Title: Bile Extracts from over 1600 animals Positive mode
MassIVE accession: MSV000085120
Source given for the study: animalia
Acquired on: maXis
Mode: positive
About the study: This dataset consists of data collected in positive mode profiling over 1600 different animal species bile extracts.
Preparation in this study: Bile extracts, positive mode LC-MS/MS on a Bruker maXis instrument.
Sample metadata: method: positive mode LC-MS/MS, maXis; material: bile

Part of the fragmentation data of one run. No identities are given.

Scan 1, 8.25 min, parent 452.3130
(105.0687, 5) (109.0755, 3) (109.1000, 3) (119.0830, 6) (121.0999, 6) (145.1040, 9) (149.1340, 3) (151.1156, 3) (157.1053, 3) (161.0612, 4) (161.0910, 4) (163.0631, 3) (171.1236, 6) (173.1054, 3) (187.0878, 3) (187.1523, 5) (189.0135, 26) (191.0821, 4) (249.1339, 5) (258.1997, 3) (301.0877, 6) (301.1414, 33) (302.1197, 6) (328.1816, 3) (391.2149, 3) (413.1705, 10) (413.2639, 100) (413.3406, 4) (413.3924, 3) (414.2119, 3) (414.2627, 19) (436.2991, 4) (449.3206, 8) (450.3185, 5) (450.3945, 4) (452.3088, 60)

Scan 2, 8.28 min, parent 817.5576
(184.0744, 15) (189.0198, 3) (301.1410, 7) (315.1560, 3) (413.2641, 100) (414.2674, 25) (415.2669, 3) (425.2660, 9) (426.2857, 5) (427.2800, 85) (428.2812, 21) (429.2854, 3)

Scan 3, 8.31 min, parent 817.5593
(184.0745, 20) (189.0173, 2) (301.1387, 9) (315.1614, 2) (413.2639, 100) (414.2656, 25) (415.2708, 4) (425.2646, 10) (426.2630, 4) (426.2965, 3) (427.1956, 4) (427.2786, 81) (428.2828, 21) (429.2888, 4)

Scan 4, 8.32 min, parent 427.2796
(95.0909, 6) (105.0757, 5) (109.0582, 6) (121.1086, 9) (131.1056, 6) (133.1040, 11) (164.0391, 8) (177.1494, 8) (178.0771, 11) (181.1679, 5) (189.0131, 11) (189.0898, 5) (193.1581, 6) (202.1804, 5) (205.1937, 6) (206.0915, 5) (216.1051, 5) (229.1977, 6) (230.1138, 6) (244.1248, 5) (253.1138, 5) (262.1815, 5) (301.1394, 9) (303.1560, 6) (307.1705, 5) (309.1429, 5) (315.1537, 16) (316.1501, 7) (383.3160, 5) (424.3216, 11) (425.2650, 9) (425.3221, 9) (425.3748, 5) (427.2795, 100)

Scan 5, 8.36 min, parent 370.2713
(188.0726, 6) (342.2405, 100) (343.2447, 20) (344.2423, 2) (370.2728, 65)

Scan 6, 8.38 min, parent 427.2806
(95.0908, 3) (107.0869, 3) (121.1037, 3) (133.1011, 3) (135.1149, 3) (147.1178, 3) (149.1354, 3) (157.0982, 4) (159.1202, 6) (161.0983, 2) (161.1312, 5) (165.1670, 2) (171.0007, 2) (173.1395, 2) (175.1125, 5) (177.1303, 3) (189.0159, 5) (205.1312, 2) (215.1752, 2) (247.2434, 2) (252.1805, 3) (271.1997, 2) (272.2036, 2) (295.2328, 3) (301.1391, 5) (301.2195, 2) (315.1577, 6) (316.1562, 4) (351.3201, 3) (367.3339, 4) (393.3463, 3) (396.3001, 3) (411.3625, 6) (412.3547, 3) (425.3585, 100) (427.2794, 27)

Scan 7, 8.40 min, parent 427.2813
(95.0885, 8) (109.1087, 11) (117.0735, 7) (121.1034, 6) (133.0971, 7) (135.1210, 7) (137.1349, 5) (145.0822, 6) (145.0986, 7) (147.1189, 8) (151.1504, 5) (157.1014, 5) (159.1163, 15) (161.1340, 8) (171.1165, 5) (173.1387, 6) (175.1142, 17) (177.1641, 6) (189.0188, 7) (197.1340, 6) (213.1692, 6) (215.1404, 10) (227.1803, 5) (239.1745, 7) (247.2363, 6) (253.1950, 7) (301.1421, 8) (315.1464, 11) (367.3352, 25) (368.3265, 5) (393.3502, 5) (411.3650, 27) (425.2199, 7) (425.2740, 10) (425.3552, 100) (427.2830, 49)

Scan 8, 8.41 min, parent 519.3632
(95.0892, 3) (121.1002, 3) (133.1078, 2) (145.1060, 3) (178.0903, 4) (211.0957, 17) (212.0917, 4) (223.0778, 2) (225.1099, 100) (226.1144, 16) (237.0989, 2) (239.1144, 4) (269.2017, 2) (275.2032, 2) (314.2108, 3) (318.2458, 3) (475.2886, 2) (475.3308, 2) (477.3378, 4) (516.3514, 3) (516.4280, 2) (516.5301, 3) (517.3860, 13) (517.4428, 3) (519.3624, 19)

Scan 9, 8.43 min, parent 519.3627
(95.0910, 4) (127.0760, 3) (199.1514, 3) (205.1084, 4) (208.0336, 3) (211.0689, 4) (211.0985, 23) (211.1670, 3) (213.1681, 3) (225.1110, 100) (226.1122, 13) (227.1217, 3) (239.1049, 4) (239.1326, 6) (248.1390, 3) (253.1355, 3) (253.2056, 3) (254.1236, 4) (276.2056, 3) (289.1865, 4) (301.1716, 6) (314.1626, 3) (314.2143, 8) (317.2460, 3) (348.2754, 3) (382.1980, 3) (477.3276, 4) (478.3335, 4) (479.3394, 10) (483.3170, 3) (516.3288, 4) (516.3893, 4) (516.5471, 4) (517.2852, 4) (517.3849, 20) (519.3610, 22)

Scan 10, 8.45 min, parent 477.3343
(109.1024, 4) (121.0624, 3) (121.0958, 3) (121.1085, 3) (123.1184, 4) (133.0852, 2) (145.1087, 3) (151.1514, 2) (161.1369, 3) (173.1340, 3) (178.0801, 5) (183.0681, 3) (207.0847, 3) (209.1581, 2) (211.0913, 3) (221.1176, 4) (247.1318, 3) (273.1595, 2) (275.1028, 5) (275.1627, 62) (276.1550, 13) (277.1472, 5) (277.1724, 3) (290.2423, 4) (348.2717, 2) (416.3640, 6) (433.3133, 3) (434.3074, 5) (437.3466, 6) (438.3358, 3) (439.3202, 6) (458.3830, 2) (474.3888, 5) (475.3190, 10) (475.3721, 8) (477.3294, 100)

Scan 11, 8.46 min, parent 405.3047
(101.0479, 3) (138.1007, 3) (149.0250, 100) (150.0265, 16) (159.1346, 2) (160.1123, 4) (163.0453, 2) (166.9643, 2) (167.0051, 3) (167.0322, 2) (168.0517, 3) (175.1455, 5) (178.0819, 3) (184.0739, 2) (191.0788, 2) (216.1733, 2) (221.1404, 2) (236.1072, 4) (247.1128, 3) (264.2644, 4) (269.2015, 2) (273.2430, 2) (276.1704, 3) (309.2489, 2) (310.2705, 3) (376.2836, 3) (403.3214, 7)

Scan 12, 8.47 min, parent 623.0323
(125.9951, 8) (204.9790, 7) (245.9429, 5) (246.9284, 5) (256.2598, 6) (269.9363, 7) (274.9407, 5) (287.9488, 7) (289.9431, 9) (290.9297, 6) (291.9342, 6) (301.1422, 6) (311.9361, 8) (329.9621, 6) (331.9557, 17) (349.9600, 8) (351.9543, 12) (393.9670, 25) (413.9705, 16) (415.9732, 20) (455.9823, 25) (457.9839, 8) (475.9901, 28) (477.9908, 41) (478.9954, 6) (539.9173, 11) (540.0046, 100) (540.9993, 14) (558.0149, 45) (619.4471, 7) (620.4540, 9) (620.5270, 33) (621.3721, 10) (621.4186, 16) (621.4598, 22) (623.0340, 90)

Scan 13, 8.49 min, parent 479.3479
(95.0813, 1) (107.0838, 1) (115.0719, 1) (119.0972, 1) (121.1051, 1) (131.0849, 1) (161.1325, 1) (175.1612, 1) (181.0605, 1) (192.0526, 1) (200.1564, 1) (213.1707, 1) (215.0877, 1) (231.1264, 1) (251.1861, 1) (254.2013, 1) (275.1615, 13) (276.1434, 1) (276.1640, 1) (303.0916, 1) (403.2574, 1) (419.3318, 1) (430.2686, 1) (437.3367, 1) (438.3516, 1) (439.2810, 1) (439.3098, 2) (441.3024, 3) (449.2780, 1) (476.3842, 1) (476.4418, 1) (476.5272, 1) (477.1672, 1) (477.3331, 16) (477.3986, 3) (479.3467, 100)

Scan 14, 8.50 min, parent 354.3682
(97.0642, 3) (116.1151, 3) (117.0801, 2) (119.0872, 3) (130.1180, 2) (133.1076, 3) (144.1274, 3) (144.1449, 5) (158.1507, 5) (159.1201, 2) (172.1722, 4) (177.1340, 3) (179.1796, 2) (211.1535, 3) (225.1034, 3) (245.0764, 4) (247.1791, 2) (267.2204, 2) (279.2214, 2) (284.2230, 3) (284.2967, 45) (285.2554, 2) (285.3002, 10) (310.3012, 2) (328.2371, 2) (352.2053, 3) (352.2911, 8) (354.3698, 100)

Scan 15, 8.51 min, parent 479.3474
(109.1031, 1) (113.0258, 1) (121.1017, 2) (125.0555, 1) (134.0201, 1) (137.1357, 1) (165.0899, 1) (181.0848, 1) (197.1203, 1) (213.1581, 1) (217.0467, 1) (221.0892, 1) (235.1177, 1) (259.1689, 2) (264.2590, 2) (275.1602, 7) (276.1486, 1) (276.1743, 1) (277.1155, 1) (277.1685, 1) (301.1450, 1) (385.3157, 1) (435.3253, 1) (437.2982, 1) (437.3434, 2) (439.2996, 2) (440.3084, 1) (441.2354, 1) (441.2735, 1) (441.3098, 2) (465.9762, 1) (476.3217, 1) (476.4051, 1) (477.1933, 1) (477.3386, 26) (479.3466, 100)

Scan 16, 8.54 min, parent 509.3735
(133.0988, 3) (151.1286, 3) (179.1909, 2) (183.0634, 5) (184.9021, 2) (242.2849, 2) (247.1023, 3) (252.2439, 2) (253.1037, 2) (256.2612, 3) (256.3039, 6) (257.1282, 3) (268.2719, 3) (279.2203, 2) (283.2561, 2) (284.3343, 5) (285.3362, 3) (335.2122, 3) (389.2839, 2) (399.1756, 2) (443.3189, 4) (467.3103, 3) (467.3541, 5) (468.3469, 3) (479.3413, 3) (492.3107, 2) (506.2991, 4) (506.3745, 6) (506.4209, 4) (507.2690, 4) (507.3213, 10) (507.3611, 15) (507.3999, 14) (507.4766, 3) (507.5164, 3) (509.3752, 100)

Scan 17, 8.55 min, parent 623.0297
(248.9805, 5) (256.2563, 6) (274.9314, 5) (287.9424, 9) (292.9272, 5) (311.9488, 8) (331.9531, 11) (333.9324, 6) (351.9554, 8) (352.9235, 6) (353.9548, 10) (393.9703, 17) (395.9669, 5) (413.9837, 10) (414.9739, 4) (415.9747, 8) (455.9917, 18) (457.9803, 9) (475.9912, 14) (477.8989, 5) (477.9900, 50) (478.9828, 7) (493.9814, 4) (540.0068, 100) (540.9930, 9) (558.0193, 39) (559.0182, 4) (619.4292, 8) (620.3823, 7) (620.4323, 15) (620.5406, 27) (621.3009, 5) (621.3841, 14) (621.4409, 19) (623.0333, 99)

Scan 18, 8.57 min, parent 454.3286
(114.0932, 5) (123.1259, 4) (125.0229, 4) (161.1330, 6) (171.1291, 5) (175.0226, 5) (181.0698, 5) (184.8935, 6) (187.1178, 4) (188.1688, 5) (189.0164, 7) (198.1905, 10) (201.1654, 7) (212.2150, 4) (216.1925, 13) (217.2000, 6) (259.2361, 4) (301.1405, 7) (321.2468, 4) (409.3492, 6) (413.2710, 11) (415.2783, 6) (423.3413, 4) (451.3560, 11) (452.3580, 9) (454.3327, 100)

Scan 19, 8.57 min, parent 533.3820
(95.0831, 5) (101.0759, 3) (135.1248, 4) (142.9394, 4) (149.0177, 4) (150.0255, 4) (178.0851, 6) (189.1414, 5) (196.0946, 3) (223.0852, 4) (225.1106, 100) (226.0844, 6) (226.1100, 8) (232.1787, 4) (239.1273, 72) (240.1258, 7) (241.1271, 3) (245.1418, 4) (249.1501, 11) (256.2589, 6) (264.1424, 4) (329.1893, 4) (330.1689, 6) (331.1620, 4) (331.2688, 4) (399.3350, 8) (468.3540, 4) (475.3124, 4) (495.2924, 4) (495.3217, 4) (530.3858, 11) (530.4906, 4) (531.2683, 10) (531.3616, 24) (531.4077, 26) (531.5725, 4)

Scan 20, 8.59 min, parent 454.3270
(95.0900, 8) (97.0612, 5) (121.0895, 6) (122.1073, 6) (135.1167, 8) (138.0536, 5) (147.1148, 8) (150.1356, 8) (151.1100, 5) (153.1291, 5) (174.1348, 6) (191.1127, 6) (198.1296, 17) (198.1832, 6) (216.1799, 5) (218.1843, 5) (301.1221, 6) (302.1216, 6) (315.1533, 5) (329.1531, 5) (357.1953, 9) (407.3171, 7) (409.3105, 6) (413.2454, 8) (415.3417, 6) (419.3360, 8) (451.2955, 7) (451.3590, 21) (452.3447, 14) (454.3261, 100)

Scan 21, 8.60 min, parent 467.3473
(101.0642, 3) (107.0907, 7) (123.1167, 2) (135.1244, 4) (151.1501, 2) (184.1188, 2) (188.1430, 3) (201.1961, 2) (229.1994, 2) (233.1502, 2) (233.2179, 2) (245.0966, 2) (257.2159, 3) (261.1349, 3) (295.7587, 2) (303.2970, 3) (346.2925, 2) (406.3195, 2) (409.2362, 2) (420.3310, 4) (424.3347, 3) (425.3221, 8) (427.2472, 3) (429.2187, 2) (429.3172, 3) (431.3244, 2) (464.3492, 2) (465.2558, 3) (465.3125, 4) (465.3712, 6) (467.3442, 100)

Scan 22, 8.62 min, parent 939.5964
(184.0726, 7) (226.9534, 5) (275.1476, 5) (349.1493, 6) (441.2798, 5) (442.3072, 6) (454.3243, 5) (459.3424, 6) (459.3793, 9) (475.3679, 5) (479.3481, 9) (480.3368, 12) (481.3568, 5) (485.3584, 12) (487.3747, 7) (488.3665, 5) (501.3727, 7) (501.3997, 11) (505.3442, 6) (505.3942, 6) (508.3709, 6) (508.4095, 8) (509.3698, 5) (512.3885, 5) (519.3975, 7) (521.3840, 5) (523.3585, 8) (527.3510, 5) (533.4033, 6) (539.4127, 5) (553.3259, 9) (554.3096, 5) (936.6536, 6) (937.5957, 8) (937.6708, 6) (939.5957, 100)

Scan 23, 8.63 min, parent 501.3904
(123.1210, 1) (135.1247, 1) (151.1094, 1) (158.9699, 1) (182.0350, 1) (184.8871, 2) (199.1424, 1) (211.1383, 1) (221.0558, 2) (230.1148, 1) (233.0930, 2) (235.1094, 1) (245.1527, 3) (247.1137, 1) (247.1356, 1) (257.1325, 1) (277.1462, 1) (281.2599, 1) (296.1336, 1) (297.1068, 1) (300.1447, 1) (345.2187, 1) (361.2140, 1) (410.2875, 1) (443.3083, 1) (458.3268, 1) (459.3266, 2) (461.3293, 2) (477.3036, 1) (480.3593, 1) (498.3367, 1) (499.3069, 3) (499.3346, 5) (499.3789, 7) (499.5083, 2) (501.3894, 100)

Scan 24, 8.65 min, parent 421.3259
(121.0233, 3) (149.0252, 100) (150.0285, 11) (151.0319, 2) (167.0345, 5) (419.3219, 4) (421.3248, 12)

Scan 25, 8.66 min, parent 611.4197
(105.0766, 5) (149.1530, 6) (200.9597, 18) (211.0963, 6) (282.2477, 8) (291.1821, 6) (301.1134, 5) (329.2200, 6) (333.2053, 6) (347.2260, 8) (359.1754, 6) (359.2071, 15) (441.2948, 8) (539.4040, 12) (540.4025, 6) (541.3849, 5) (542.3347, 7) (553.2898, 5) (563.3024, 8) (572.4255, 6) (573.4073, 8) (574.3616, 6) (575.4233, 6) (577.2797, 6) (577.3751, 6) (577.4272, 10) (577.4589, 9) (592.3917, 7) (608.3763, 15) (608.4520, 23) (609.2609, 7) (609.3786, 28) (609.4182, 37) (609.4490, 33) (609.5344, 6) (611.4271, 100)

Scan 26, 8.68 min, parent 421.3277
(111.1180, 3) (113.0665, 3) (119.0782, 2) (123.1165, 4) (125.1094, 2) (148.9799, 3) (149.0252, 100) (149.1339, 2) (150.0314, 11) (151.1501, 4) (153.0592, 2) (158.9645, 3) (173.1349, 4) (174.1354, 3) (177.1242, 2) (187.1532, 4) (190.1772, 3) (191.1799, 2) (196.1086, 2) (217.0850, 2) (221.0524, 2) (230.1167, 2) (286.8224, 3) (367.3324, 2) (368.3527, 3) (418.3242, 4) (419.2172, 2) (419.3297, 11) (421.3226, 27)

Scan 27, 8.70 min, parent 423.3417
(95.0884, 8) (97.1063, 5) (109.1012, 5) (115.0778, 5) (128.1119, 10) (141.0779, 5) (147.1262, 5) (149.0204, 4) (150.0311, 6) (155.0843, 5) (161.1356, 5) (177.1242, 7) (181.0983, 6) (203.1796, 5) (205.2013, 4) (207.1153, 6) (217.1639, 4) (255.0829, 4) (266.2032, 4) (297.2106, 5) (356.2255, 4) (394.2773, 6) (398.3084, 5) (421.3266, 28) (423.3449, 100)

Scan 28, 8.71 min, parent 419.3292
(95.0393, 4) (147.0733, 5) (149.0255, 100) (149.1332, 5) (150.0301, 10) (159.0796, 5) (159.1101, 4) (176.1129, 6) (213.0173, 5) (221.0559, 4) (226.9526, 5) (227.1877, 5) (229.1907, 4) (321.1241, 5) (336.1875, 5) (361.3559, 4) (417.2696, 13) (417.3478, 17) (417.3804, 19)

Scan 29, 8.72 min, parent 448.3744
(111.0831, 2) (120.0410, 2) (122.0613, 2) (123.0872, 2) (133.1007, 2) (148.1236, 3) (149.0297, 6) (149.9638, 2) (150.0323, 2) (162.1338, 2) (163.0801, 2) (163.1514, 2) (189.1591, 2) (203.0518, 2) (204.1088, 3) (208.1175, 2) (219.0590, 2) (247.2452, 2) (249.1881, 2) (260.1717, 2) (261.2414, 2) (284.2063, 2) (321.1821, 2) (390.3263, 2) (401.3363, 2) (403.1549, 2) (407.3007, 2) (407.3260, 2) (445.3661, 4) (445.3993, 3) (445.4398, 3) (446.3105, 3) (446.3393, 3) (446.3942, 3) (446.4547, 2) (448.3716, 100)

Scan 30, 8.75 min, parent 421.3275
(107.0899, 6) (109.1063, 19) (121.1001, 8) (135.1172, 6) (137.1361, 5) (147.1195, 9) (149.0253, 51) (149.9890, 8) (164.1231, 6) (167.1501, 7) (170.0962, 6) (193.1971, 6) (195.0820, 6) (201.1005, 5) (208.0771, 7) (210.0982, 6) (216.9198, 7) (217.1886, 11) (418.3119, 6) (418.3681, 8) (419.2249, 5) (419.2762, 14) (419.3450, 35) (421.3314, 100)
